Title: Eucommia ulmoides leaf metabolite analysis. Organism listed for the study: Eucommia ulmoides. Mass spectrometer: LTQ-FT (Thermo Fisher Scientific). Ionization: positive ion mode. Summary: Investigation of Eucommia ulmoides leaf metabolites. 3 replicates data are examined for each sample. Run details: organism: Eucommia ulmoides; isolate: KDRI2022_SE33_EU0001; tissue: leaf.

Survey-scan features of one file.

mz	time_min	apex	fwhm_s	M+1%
375.113	17.91	4.5e4	28	25
308.001	17.91	4.4e4	53	-
380.032	17.91	3.5e4	29	-
1497.995	17.91	2.5e4	21	-
559.164	17.91	2.4e4	21	-
1329.410	17.91	2.0e4	31	104
631.285	17.91	1.9e4	31	-
368.098	17.91	1.8e4	10	-
311.995	17.91	1.4e4	77	-
309.998	17.95	3.7e4	52	-
1498.495	17.95	1.8e4	21	-
392.150	18.00	4.6e4	33	-
538.185	18.00	3.8e4	26	-
1140.400	18.00	1.9e4	31	73
213.076	18.04	7.9e4	23	-
235.181	18.04	4.5e4	10	-
357.118	18.04	3.6e4	18	-
213.073	18.08	3.3e4	29	-
250.077	18.08	1.8e4	18	-
911.307	18.08	1.7e4	23	-
374.609	18.13	6.3e4	31	-
375.618	18.13	2.3e4	26	76
236.092	18.13	2.1e4	23	-
375.625	18.13	2.0e4	13	42
250.083	18.13	1.6e4	26	-
1310.438	18.13	1.4e4	18	-
375.136	18.17	4.1e4	30	-
587.198	18.17	4.1e4	26	28
749.306	18.17	3.4e4	28	25
250.089	18.17	3.0e4	18	-
749.143	18.17	2.0e4	33	61
569.187	18.17	1.8e4	23	-
749.321	18.17	1.8e4	33	28
399.115	18.17	1.4e4	35	-
385.147	18.21	2.5e4	15	-
1101.700	18.21	1.8e4	37	-
766.238	18.21	1.5e4	35	-
379.039	18.21	1.5e4	24	-
235.181	18.26	5.6e4	10	-
394.102	18.26	4.2e4	10	41
